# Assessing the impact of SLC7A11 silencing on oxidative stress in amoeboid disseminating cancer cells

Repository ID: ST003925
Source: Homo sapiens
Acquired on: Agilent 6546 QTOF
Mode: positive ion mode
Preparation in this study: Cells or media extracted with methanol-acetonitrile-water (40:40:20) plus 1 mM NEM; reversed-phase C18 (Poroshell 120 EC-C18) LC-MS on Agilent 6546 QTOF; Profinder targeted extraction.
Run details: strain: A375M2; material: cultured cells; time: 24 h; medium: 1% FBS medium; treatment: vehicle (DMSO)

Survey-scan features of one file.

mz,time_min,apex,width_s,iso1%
136.060,9.79,6.0e3,45,-
374.214,9.81,2.4e4,5,20
215.123,9.81,1.7e4,11,-
126.935,9.81,9.1e3,17,-
118.927,9.81,7.0e3,73,-
298.137,9.81,6.4e3,6,-
565.278,9.81,5.5e3,5,-
195.111,9.82,2.6e4,7,15
218.887,9.82,8.7e3,25,-
109.942,9.82,8.6e3,35,-
491.792,9.84,7.4e3,7,57
106.085,9.86,3.1e4,5,-
198.939,9.86,1.5e4,73,-
495.237,9.86,1.0e4,6,-
171.098,9.86,8.2e3,10,-
496.237,9.86,7.4e3,9,-
169.095,9.87,2.6e4,5,-
248.220,9.87,1.0e4,5,-
1018.571,9.87,7.8e3,6,58
269.110,9.87,7.4e3,13,-
343.126,9.87,5.5e3,6,-
348.113,9.89,1.2e4,7,-
117.930,9.89,1.0e4,26,-
326.132,9.89,8.8e3,9,-
390.892,9.89,5.7e3,9,-
520.328,9.91,7.0e3,6,-
541.257,9.91,6.8e3,4,-
326.114,9.92,1.6e4,5,23
483.150,9.92,1.3e4,6,-
334.219,9.92,1.2e4,6,-
352.207,9.92,1.1e4,5,41
253.116,9.92,1.0e4,5,-
772.088,9.92,9.9e3,8,-
504.239,9.92,6.5e3,5,-
323.033,9.92,6.3e3,4,-
794.073,9.92,5.7e3,12,-
379.207,9.92,5.6e3,8,-
251.100,9.94,1.6e4,6,-
596.129,9.94,1.2e4,6,-
602.144,9.94,8.6e3,7,-
310.160,9.94,6.4e3,4,-
757.405,9.96,2.5e4,8,42
288.178,9.96,7.1e3,5,-
609.303,9.96,6.8e3,5,-
372.216,9.96,6.0e3,7,56
397.168,9.96,5.9e3,12,-
520.811,9.97,8.4e3,8,83
370.158,9.99,2.8e4,6,19
195.111,9.99,2.3e4,7,-
1040.616,9.99,8.7e3,6,74
320.155,9.99,7.6e3,5,-
284.144,10.01,1.6e4,6,-
202.084,10.01,1.5e4,5,-
160.074,10.01,1.0e4,4,-
247.109,10.01,9.9e3,6,-
510.992,10.01,8.9e3,7,-
110.059,10.01,7.3e3,10,-
207.042,10.01,6.3e3,5,-
489.013,10.03,2.2e4,6,20
227.100,10.03,1.7e4,6,-
313.050,10.03,1.5e4,6,-
533.303,10.03,1.3e4,4,39
732.493,10.03,1.1e4,6,45
199.106,10.03,1.1e4,6,-
139.085,10.03,9.4e3,6,-
438.206,10.03,9.0e3,5,-
526.960,10.03,7.1e3,6,-
202.051,10.03,6.9e3,6,-
118.946,10.03,6.3e3,68,-
664.974,10.03,5.5e3,5,-
539.262,10.04,1.1e4,6,22
267.117,10.06,9.9e3,8,-
564.354,10.06,7.5e3,5,-
712.408,10.08,1.3e4,8,79
453.340,10.08,1.3e4,6,33
414.126,10.09,3.4e4,6,20
579.232,10.09,2.7e4,5,-
158.116,10.09,2.5e4,6,-
169.132,10.09,2.5e4,6,-
557.248,10.09,2.1e4,5,-
144.064,10.09,1.8e4,7,-
290.193,10.09,1.6e4,4,-
458.153,10.09,1.5e4,6,-
482.232,10.09,1.4e4,6,31
325.121,10.09,1.3e4,6,-
647.018,10.09,1.3e4,5,-
727.195,10.09,1.2e4,5,-
188.028,10.09,1.2e4,8,-
141.064,10.09,1.1e4,7,-
749.176,10.09,1.0e4,5,-
317.084,10.09,1.0e4,4,-
455.078,10.09,9.8e3,6,-
239.137,10.09,7.3e3,6,-
392.143,10.09,6.4e3,11,-
684.964,10.09,6.3e3,5,-
309.103,10.09,6.1e3,6,-
113.070,10.11,3.4e4,6,-
551.234,10.11,3.1e4,5,-
125.070,10.11,2.3e4,6,-
198.951,10.11,2.2e4,74,-
